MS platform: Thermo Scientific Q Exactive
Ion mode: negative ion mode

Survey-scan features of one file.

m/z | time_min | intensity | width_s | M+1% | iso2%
142.917 | 2.73 | 3.9e5 | 16 | - | -
165.041 | 2.73 | 3.9e5 | 7 | - | -
140.919 | 2.73 | 3.5e5 | 17 | - | -
142.087 | 2.73 | 3.4e5 | 5 | 8 | -
218.046 | 2.73 | 2.2e5 | 5 | - | -
130.066 | 2.73 | 2.0e5 | 6 | - | -
196.994 | 2.73 | 1.3e5 | 14 | - | -
146.061 | 2.73 | 9.2e4 | 6 | - | -
105.979 | 2.73 | 6.5e4 | 4 | - | -
181.018 | 2.73 | 5.9e4 | 6 | - | -
143.991 | 2.73 | 5.8e4 | 7 | - | -
145.051 | 2.73 | 5.0e4 | 39 | - | -
118.005 | 2.73 | 4.4e4 | 16 | - | -
178.051 | 2.73 | 3.6e4 | 3 | - | -
154.947 | 2.74 | 3.1e5 | 19 | - | -
491.359 | 2.74 | 2.9e5 | 5 | 22 | -
225.062 | 2.74 | 1.9e5 | 6 | - | -
187.098 | 2.74 | 1.2e5 | 9 | - | -
405.286 | 2.74 | 6.2e4 | 6 | - | -
217.042 | 2.74 | 5.2e4 | 5 | - | -
166.040 | 2.74 | 4.1e4 | 6 | - | -
157.041 | 2.74 | 3.7e4 | 5 | - | -
154.015 | 2.75 | 1.6e5 | 21 | - | -
127.004 | 2.75 | 3.9e4 | 5 | - | -
332.860 | 2.75 | 3.7e4 | 13 | - | -
120.987 | 2.76 | 5.2e4 | 16 | - | -
167.035 | 2.76 | 4.1e4 | 10 | - | -
130.095 | 2.76 | 4.0e4 | 13 | - | -
254.882 | 2.77 | 1.7e5 | 18 | - | -
395.244 | 2.77 | 1.2e5 | 5 | 29 | -
121.072 | 2.77 | 7.2e4 | 15 | - | -
108.022 | 2.77 | 6.6e4 | 9 | - | -
78.941 | 2.77 | 5.1e4 | 7 | - | -
176.984 | 2.77 | 4.4e4 | 14 | - | -
112.999 | 2.77 | 3.9e4 | 30 | - | -
195.033 | 2.78 | 5.9e4 | 5 | - | -
107.036 | 2.78 | 5.1e4 | 7 | - | -
466.302 | 2.79 | 3.8e4 | 4 | - | -
217.062 | 2.80 | 5.7e4 | 5 | - | -
136.017 | 2.80 | 5.1e4 | 15 | - | -
178.844 | 2.80 | 5.1e4 | 14 | - | -
180.842 | 2.80 | 4.7e4 | 12 | - | -
116.051 | 2.80 | 4.5e4 | 12 | - | -
121.072 | 2.81 | 5.6e4 | 10 | - | -
128.072 | 2.82 | 6.6e4 | 9 | - | -
120.987 | 2.82 | 6.5e4 | 9 | - | -
95.010 | 2.82 | 5.8e4 | 15 | - | -
80.894 | 2.82 | 5.0e4 | 28 | - | -
78.896 | 2.82 | 4.1e4 | 31 | - | -
298.943 | 2.83 | 2.0e5 | 19 | - | -
122.025 | 2.83 | 7.3e4 | 4 | - | -
165.019 | 2.83 | 6.7e4 | 15 | - | -
299.027 | 2.83 | 4.4e4 | 7 | - | -
514.284 | 2.84 | 7.5e4 | 6 | 29 | -
100.004 | 2.84 | 5.5e4 | 33 | - | -
401.041 | 2.85 | 4.3e4 | 4 | - | -
404.016 | 2.85 | 3.7e4 | 4 | - | -
120.057 | 2.85 | 3.6e4 | 35 | - | -
336.899 | 2.86 | 9.7e4 | 16 | - | -
885.550 | 2.86 | 4.6e4 | 6 | 55 | -
155.083 | 2.86 | 4.5e4 | 8 | - | -
339.928 | 2.86 | 4.3e4 | 11 | - | -
117.929 | 2.87 | 5.2e4 | 21 | - | -
425.276 | 2.88 | 4.3e4 | 5 | - | -
252.884 | 2.89 | 1.7e5 | 16 | - | -
209.046 | 2.89 | 1.0e5 | 5 | - | -
357.062 | 2.89 | 4.8e4 | 6 | - | -
108.046 | 2.90 | 5.9e4 | 13 | - | -
393.278 | 2.92 | 3.1e5 | 5 | 23 | 33
251.013 | 2.92 | 5.8e4 | 16 | - | -
134.945 | 2.92 | 4.4e4 | 15 | - | -
427.170 | 2.92 | 3.9e4 | 3 | - | -
248.080 | 2.93 | 6.5e4 | 6 | - | -
158.127 | 2.93 | 6.5e4 | 2 | - | -
206.082 | 2.93 | 6.2e4 | 6 | - | -
327.077 | 2.93 | 5.3e4 | 11 | - | -
192.067 | 2.93 | 4.9e4 | 7 | - | -
124.984 | 2.93 | 3.6e4 | 4 | - | -
138.876 | 2.94 | 1.6e5 | 4 | - | -
97.965 | 2.94 | 8.0e4 | 4 | - | -
164.072 | 2.94 | 6.7e4 | 41 | - | -
257.925 | 2.94 | 5.4e4 | 6 | - | -
116.004 | 2.94 | 5.0e4 | 3 | - | -
144.035 | 2.94 | 3.9e4 | 4 | - | -
111.009 | 2.94 | 3.5e4 | 26 | - | -
70.946 | 2.95 | 2.1e5 | 4 | - | -
198.954 | 2.95 | 2.0e5 | 5 | - | -
72.943 | 2.95 | 2.0e5 | 4 | - | -
142.973 | 2.95 | 1.6e5 | 2 | - | -
195.976 | 2.95 | 1.6e5 | 2 | - | -
140.976 | 2.95 | 1.6e5 | 2 | - | -
276.978 | 2.95 | 1.3e5 | 6 | - | -
193.979 | 2.95 | 1.1e5 | 2 | - | -
242.176 | 2.95 | 1.1e5 | 5 | - | -
252.942 | 2.95 | 8.3e4 | 5 | - | -
197.973 | 2.95 | 7.7e4 | 2 | - | -
92.025 | 2.95 | 7.4e4 | 17 | - | -
87.973 | 2.95 | 5.3e4 | 2 | - | -
144.970 | 2.95 | 5.1e4 | 2 | - | -
200.932 | 2.95 | 4.9e4 | 2 | - | -
197.958 | 2.95 | 4.4e4 | 5 | - | -
74.940 | 2.95 | 4.3e4 | 3 | - | -
330.919 | 2.96 | 4.2e5 | 6 | 22 | 39
258.921 | 2.96 | 2.5e5 | 6 | - | -
71.014 | 2.96 | 2.4e5 | 8 | - | -
136.878 | 2.96 | 1.8e5 | 20 | - | -
276.932 | 2.96 | 1.3e5 | 6 | - | -
128.999 | 2.96 | 1.0e5 | 6 | - | -
108.902 | 2.96 | 1.0e5 | 6 | - | -
329.923 | 2.96 | 9.8e4 | 6 | - | -
132.954 | 2.96 | 9.0e4 | 6 | - | -
130.996 | 2.96 | 7.5e4 | 5 | - | -
110.899 | 2.96 | 6.9e4 | 6 | - | -
140.873 | 2.96 | 6.4e4 | 20 | - | -
122.025 | 2.96 | 6.3e4 | 11 | - | -
171.056 | 2.96 | 6.0e4 | 6 | - | -
309.102 | 2.96 | 5.7e4 | 7 | - | -
278.975 | 2.96 | 5.4e4 | 5 | - | -
313.095 | 2.96 | 4.8e4 | 4 | - | -
114.896 | 2.96 | 4.0e4 | 6 | - | -
222.991 | 2.96 | 3.9e4 | 5 | - | -
259.921 | 2.96 | 3.9e4 | 7 | - | -
116.894 | 2.96 | 3.6e4 | 4 | - | -
98.967 | 2.97 | 3.6e5 | 13 | - | -
312.909 | 2.97 | 3.2e5 | 7 | 20 | 42
96.922 | 2.97 | 3.1e5 | 8 | - | -
173.004 | 2.97 | 2.3e5 | 7 | - | -
130.957 | 2.97 | 2.1e5 | 6 | - | -
132.900 | 2.97 | 2.0e5 | 10 | - | -
172.040 | 2.97 | 1.6e5 | 6 | - | -
241.031 | 2.97 | 9.9e4 | 5 | - | -
175.001 | 2.97 | 9.0e4 | 7 | - | -
300.968 | 2.97 | 8.3e4 | 6 | - | -
220.971 | 2.97 | 7.6e4 | 10 | - | -
311.912 | 2.97 | 7.4e4 | 7 | - | -
214.988 | 2.97 | 6.0e4 | 4 | - | -
225.026 | 2.97 | 5.4e4 | 7 | - | -
195.033 | 2.97 | 5.2e4 | 4 | - | -
204.015 | 2.97 | 4.9e4 | 4 | - | -
141.046 | 2.97 | 3.9e4 | 4 | - | -
170.082 | 2.97 | 3.8e4 | 12 | - | -
172.098 | 2.97 | 3.7e4 | 7 | - | -
152.884 | 2.98 | 1.9e5 | 9 | - | -
115.004 | 2.98 | 1.6e5 | 7 | - | -
158.126 | 2.98 | 7.6e4 | 8 | - | -
154.881 | 2.98 | 6.1e4 | 10 | - | -
130.015 | 2.98 | 5.7e4 | 6 | - | -
242.104 | 2.98 | 5.6e4 | 6 | - | -
131.071 | 2.98 | 5.6e4 | 2 | - | -
155.911 | 2.98 | 4.0e4 | 4 | - | -
150.887 | 2.99 | 1.9e5 | 7 | - | -
212.929 | 2.99 | 5.7e4 | 12 | - | -
184.927 | 2.99 | 5.0e4 | 5 | - | -
153.031 | 2.99 | 4.4e4 | 14 | - | -
162.842 | 3.00 | 2.4e5 | 8 | - | -
164.839 | 3.00 | 2.4e5 | 8 | - | -
182.930 | 3.00 | 1.3e5 | 5 | - | -
166.835 | 3.00 | 9.3e4 | 7 | - | -
270.798 | 3.00 | 8.8e4 | 9 | - | -
164.838 | 3.00 | 8.2e4 | 8 | - | -
166.837 | 3.00 | 6.8e4 | 7 | - | -
212.840 | 3.00 | 4.1e4 | 7 | - | -
250.982 | 3.01 | 3.0e5 | 15 | - | -
209.934 | 3.01 | 2.1e5 | 15 | - | -
268.801 | 3.01 | 1.2e5 | 9 | - | -
252.979 | 3.01 | 1.2e5 | 15 | - | -
288.909 | 3.01 | 1.2e5 | 15 | - | -
266.804 | 3.01 | 7.1e4 | 8 | - | -
76.959 | 3.01 | 6.7e4 | 22 | - | -
195.906 | 3.01 | 4.1e4 | 14 | - | -
132.868 | 3.01 | 3.9e4 | 19 | - | -
194.906 | 3.03 | 2.9e5 | 20 | - | -
286.912 | 3.03 | 2.6e5 | 15 | - | -
252.884 | 3.03 | 2.4e5 | 15 | - | -
232.925 | 3.03 | 2.4e5 | 17 | - | -
74.962 | 3.03 | 1.6e5 | 27 | - | -
211.931 | 3.03 | 7.1e4 | 17 | - | -
293.029 | 3.03 | 4.7e4 | 18 | - | -
123.056 | 3.03 | 4.5e4 | 74 | - | -
296.929 | 3.03 | 4.1e4 | 14 | - | -
195.089 | 3.03 | 3.8e4 | 7 | - | -
209.949 | 3.04 | 1.5e5 | 7 | - | -
130.061 | 3.04 | 1.1e5 | 30 | - | -
189.861 | 3.04 | 9.6e4 | 14 | - | -
118.970 | 3.04 | 8.4e4 | 20 | - | -
294.931 | 3.04 | 4.4e4 | 13 | - | -
107.036 | 3.04 | 4.1e4 | 14 | - | -
287.912 | 3.04 | 3.8e4 | 9 | - | -
233.924 | 3.04 | 3.6e4 | 16 | - | -
116.973 | 3.05 | 2.4e5 | 21 | - | -
113.024 | 3.05 | 8.1e4 | 31 | - | -
217.003 | 3.05 | 4.3e4 | 15 | - | -
143.869 | 3.05 | 3.6e4 | 10 | - | -
166.984 | 3.06 | 1.5e5 | 21 | - | -
131.091 | 3.07 | 1.5e5 | 52 | - | -
156.991 | 3.07 | 1.0e5 | 24 | - | -
123.902 | 3.07 | 7.7e4 | 21 | - | -
95.011 | 3.07 | 5.1e4 | 6 | - | -
72.993 | 3.07 | 4.8e4 | 43 | - | -
142.996 | 3.07 | 3.7e4 | 21 | - | -
254.882 | 3.08 | 2.5e5 | 15 | - | -
227.087 | 3.08 | 8.8e4 | 33 | - | -
263.097 | 3.08 | 5.9e4 | 25 | - | -
173.957 | 3.08 | 3.6e4 | 24 | - | -
235.954 | 3.09 | 3.5e5 | 19 | - | -
198.892 | 3.09 | 6.0e4 | 18 | - | -
278.001 | 3.09 | 5.9e4 | 18 | - | -
120.020 | 3.09 | 5.4e4 | 35 | - | -
191.859 | 3.09 | 5.0e4 | 12 | - | -
136.052 | 3.09 | 4.4e4 | 29 | - | -
330.862 | 3.10 | 4.0e4 | 15 | - | -
154.948 | 3.11 | 2.5e5 | 28 | - | -
113.022 | 3.11 | 1.3e5 | 18 | - | -
236.953 | 3.11 | 5.9e4 | 18 | - | -
196.073 | 3.11 | 5.4e4 | 77 | - | -
200.889 | 3.11 | 5.0e4 | 16 | - | -
172.958 | 3.12 | 3.6e5 | 23 | - | -
167.066 | 3.12 | 2.1e5 | 34 | - | -
142.917 | 3.12 | 1.7e5 | 17 | - | -
96.977 | 3.12 | 1.6e5 | 37 | - | -
196.994 | 3.12 | 1.0e5 | 23 | - | -
74.024 | 3.12 | 6.4e4 | 48 | - | -
232.979 | 3.12 | 4.3e4 | 22 | - | -
332.860 | 3.12 | 3.6e4 | 14 | - | -
134.918 | 3.12 | 3.5e4 | 19 | - | -
80.940 | 3.12 | 3.5e4 | 19 | - | -
157.999 | 3.13 | 1.4e5 | 4 | - | -
149.055 | 3.13 | 7.9e4 | 35 | - | -
88.978 | 3.13 | 3.6e4 | 20 | - | -
132.921 | 3.14 | 4.6e4 | 25 | - | -
313.931 | 3.15 | 4.1e4 | 18 | - | -
94.951 | 3.16 | 7.2e4 | 6 | - | -
97.041 | 3.16 | 4.4e4 | 23 | - | -
82.041 | 3.17 | 3.6e4 | 33 | - | -
95.010 | 3.18 | 7.2e4 | 14 | - | -
100.986 | 3.19 | 5.7e4 | 22 | - | -
179.038 | 3.20 | 3.5e5 | 44 | - | -
122.025 | 3.20 | 5.8e4 | 22 | - | -
121.014 | 3.20 | 4.9e4 | 34 | - | -
136.017 | 3.20 | 3.6e4 | 43 | - | -
120.017 | 3.22 | 7.0e4 | 33 | - | -
108.996 | 3.23 | 2.9e5 | 22 | - | -
241.073 | 3.23 | 8.0e4 | 34 | - | -
169.017 | 3.23 | 6.6e4 | 26 | - | -
176.984 | 3.24 | 6.2e4 | 20 | - | -
181.009 | 3.24 | 6.1e4 | 18 | - | -
94.951 | 3.25 | 7.2e4 | 10 | - | -
156.965 | 3.25 | 5.0e4 | 20 | - | -
95.980 | 3.26 | 2.4e5 | 53 | - | -
157.053 | 3.26 | 1.3e5 | 7 | - | -
180.926 | 3.26 | 4.7e4 | 16 | - | -
96.985 | 3.26 | 4.5e4 | 27 | - | -
72.009 | 3.34 | 8.3e4 | 70 | - | -
95.010 | 3.34 | 6.4e4 | 17 | - | -
188.035 | 3.34 | 5.1e4 | 30 | - | -
180.067 | 3.34 | 4.1e4 | 69 | - | -
130.113 | 3.34 | 4.1e4 | 16 | - | -
190.087 | 3.35 | 1.7e5 | 18 | - | -
138.876 | 3.36 | 5.0e4 | 4 | - | -
159.058 | 3.37 | 2.9e5 | 28 | - | -
157.053 | 3.37 | 1.8e5 | 6 | - | -
143.991 | 3.37 | 1.4e5 | 5 | - | -
160.065 | 3.38 | 1.7e5 | 24 | 15 | -
188.018 | 3.39 | 7.7e4 | 21 | - | -
157.077 | 3.39 | 3.8e4 | 27 | - | -
132.045 | 3.40 | 1.3e5 | 47 | - | -
361.065 | 3.40 | 5.3e4 | 16 | - | -
177.906 | 3.40 | 3.9e4 | 60 | - | -
164.043 | 3.40 | 3.7e4 | 19 | - | -
157.053 | 3.40 | 2.2e5 | 6 | - | -
156.046 | 3.40 | 1.4e5 | 24 | - | -
200.047 | 3.40 | 6.3e4 | 42 | - | -
87.003 | 3.40 | 3.6e4 | 4 | - | -
225.026 | 3.41 | 4.5e4 | 29 | - | -
248.998 | 3.44 | 8.0e4 | 13 | - | -
156.067 | 3.44 | 3.6e4 | 36 | - | -
309.280 | 3.44 | 4.6e4 | 25 | - | -
97.029 | 3.44 | 3.9e4 | 54 | - | -
158.084 | 3.45 | 7.4e4 | 13 | - | -
145.042 | 3.45 | 4.9e4 | 22 | - | -
188.952 | 3.45 | 3.9e4 | 16 | - | -
381.374 | 3.46 | 4.7e4 | 16 | - | -
106.041 | 3.47 | 4.1e5 | 4 | - | -
218.082 | 3.47 | 9.6e4 | 25 | - | -
388.878 | 3.47 | 3.6e4 | 36 | - | -
130.019 | 3.47 | 3.6e4 | 5 | - | -
120.057 | 3.47 | 3.5e4 | 17 | - | -
176.072 | 3.48 | 2.7e5 | 24 | - | -
215.083 | 3.48 | 8.6e4 | 22 | - | -
120.045 | 3.48 | 6.6e4 | 24 | - | -
313.909 | 3.48 | 5.1e4 | 37 | - | -
169.077 | 3.49 | 1.1e5 | 24 | - | -
299.202 | 3.49 | 5.4e4 | 16 | - | -
146.050 | 3.49 | 3.5e4 | 15 | - | -
143.990 | 3.50 | 1.8e5 | 15 | - | -
146.061 | 3.50 | 1.2e5 | 18 | - | -
447.135 | 3.50 | 4.7e4 | 19 | - | -
311.296 | 3.51 | 1.1e5 | 24 | - | -
159.001 | 3.51 | 9.6e4 | 12 | - | -
257.240 | 3.51 | 9.2e4 | 4 | - | -
157.053 | 3.52 | 1.9e5 | 4 | - | -
92.051 | 3.52 | 1.1e5 | 14 | - | -
314.906 | 3.52 | 9.4e4 | 43 | - | -
146.052 | 3.52 | 6.7e4 | 17 | - | -
276.978 | 3.52 | 6.3e4 | 44 | - | -
221.082 | 3.52 | 4.1e4 | 19 | - | -
297.103 | 3.52 | 3.7e4 | 19 | - | -
325.311 | 3.52 | 3.6e4 | 9 | - | -
164.035 | 3.53 | 2.6e5 | 18 | - | -
312.909 | 3.53 | 2.1e5 | 40 | - | -
442.333 | 3.53 | 7.1e4 | 15 | - | -
116.080 | 3.53 | 6.5e4 | 137 | - | -
144.100 | 3.54 | 1.5e5 | 17 | - | -
285.271 | 3.54 | 1.2e5 | 21 | - | -
283.416 | 3.54 | 7.0e4 | 14 | - | -
211.036 | 3.54 | 6.7e4 | 21 | - | -
406.168 | 3.54 | 4.1e4 | 30 | - | -
157.053 | 3.56 | 1.6e5 | 5 | - | -
225.140 | 3.57 | 3.6e4 | 26 | - | -
282.252 | 3.58 | 2.6e5 | 40 | - | -
255.102 | 3.58 | 1.3e5 | 6 | 18 | -
283.111 | 3.58 | 7.0e4 | 17 | - | -
169.041 | 3.58 | 6.2e4 | 40 | - | -
332.916 | 3.59 | 1.0e5 | 41 | - | -
314.130 | 3.59 | 8.1e4 | 25 | - | -
137.987 | 3.59 | 7.0e4 | 19 | - | -
74.024 | 3.59 | 4.1e4 | 8 | - | -
257.240 | 3.60 | 1.5e5 | 5 | - | -
264.009 | 3.61 | 1.7e5 | 14 | - | -
255.104 | 3.61 | 1.3e5 | 4 | 18 | -
143.991 | 3.61 | 1.2e5 | 4 | - | -
181.018 | 3.61 | 1.1e5 | 32 | - | -
414.302 | 3.61 | 8.3e4 | 18 | - | -
107.036 | 3.61 | 4.9e4 | 4 | - | -
96.009 | 3.61 | 4.6e4 | 162 | - | -
124.052 | 3.61 | 3.6e4 | 13 | - | -
105.046 | 3.62 | 4.1e4 | 55 | - | -
122.025 | 3.63 | 4.8e4 | 85 | - | -
157.053 | 3.64 | 1.2e5 | 8 | - | -
311.912 | 3.64 | 5.5e4 | 40 | - | -
297.280 | 3.64 | 4.2e4 | 42 | - | -
181.941 | 3.64 | 3.7e4 | 17 | - | -
279.233 | 3.65 | 3.4e5 | 24 | 20 | -
267.233 | 3.65 | 2.0e5 | 36 | 21 | -
257.240 | 3.65 | 1.6e5 | 19 | - | -
254.221 | 3.65 | 1.6e5 | 35 | - | -
165.041 | 3.65 | 1.0e5 | 16 | - | -
329.153 | 3.65 | 5.9e4 | 19 | - | -
255.365 | 3.66 | 1.3e5 | 5 | - | -
331.919 | 3.66 | 6.0e4 | 39 | - | -
87.003 | 3.66 | 4.3e4 | 16 | - | -
270.252 | 3.67 | 7.4e4 | 35 | - | -
255.363 | 3.69 | 1.3e5 | 12 | - | -
315.254 | 3.70 | 6.6e4 | 25 | - | -
157.998 | 3.71 | 4.0e5 | 7 | - | -
94.005 | 3.71 | 2.0e5 | 134 | - | -
255.104 | 3.71 | 1.4e5 | 6 | - | -
459.327 | 3.71 | 3.9e4 | 42 | - | -
351.221 | 3.71 | 3.5e4 | 29 | - | -
158.125 | 3.72 | 3.4e5 | 4 | - | -
683.584 | 3.72 | 5.1e4 | 42 | - | -
144.101 | 3.73 | 7.8e4 | 6 | - | -
221.155 | 3.73 | 6.5e4 | 29 | - | -
87.003 | 3.73 | 4.0e4 | 4 | - | -
294.179 | 3.74 | 7.6e4 | 29 | - | -
90.035 | 3.74 | 3.7e4 | 28 | - | -
158.124 | 3.75 | 3.9e5 | 5 | - | -
87.003 | 3.75 | 3.5e4 | 2 | - | -
186.104 | 3.76 | 1.5e5 | 91 | - | -
183.066 | 3.76 | 9.7e4 | 32 | - | -
425.364 | 3.76 | 3.7e4 | 33 | - | -
249.052 | 3.77 | 2.7e5 | 28 | - | -
102.064 | 3.77 | 4.1e4 | 157 | - | -
145.051 | 3.78 | 3.5e4 | 64 | - | -
118.030 | 3.79 | 1.3e5 | 35 | - | -
236.106 | 3.79 | 7.7e4 | 17 | - | -
214.055 | 3.80 | 1.0e5 | 25 | - | -
250.055 | 3.80 | 4.7e4 | 29 | - | -
96.960 | 3.82 | 1.0e5 | 2 | - | -
94.951 | 3.82 | 4.9e4 | 23 | - | -
157.998 | 3.83 | 2.8e5 | 5 | - | -
255.365 | 3.83 | 9.6e4 | 7 | - | -
144.101 | 3.83 | 3.8e4 | 10 | - | -
181.077 | 3.85 | 8.4e4 | 14 | - | -
157.053 | 3.85 | 6.5e4 | 11 | - | -
418.326 | 3.86 | 2.0e5 | 36 | - | -
239.202 | 3.86 | 1.2e5 | 31 | - | -
105.979 | 3.86 | 9.0e4 | 16 | - | -
397.333 | 3.86 | 4.7e4 | 30 | - | -
153.031 | 3.86 | 4.3e4 | 31 | - | -
277.181 | 3.86 | 3.5e4 | 26 | - | -
223.029 | 3.87 | 1.0e5 | 41 | - | -
339.927 | 3.87 | 4.5e4 | 26 | - | -
197.097 | 3.87 | 3.7e4 | 51 | - | -
258.921 | 3.88 | 2.0e5 | 43 | - | -
329.923 | 3.88 | 6.8e4 | 43 | - | -
330.919 | 3.89 | 2.6e5 | 43 | - | -
225.186 | 3.89 | 1.5e5 | 23 | - | -
148.953 | 3.89 | 1.4e5 | 81 | - | -
179.035 | 3.89 | 1.3e5 | 27 | - | -
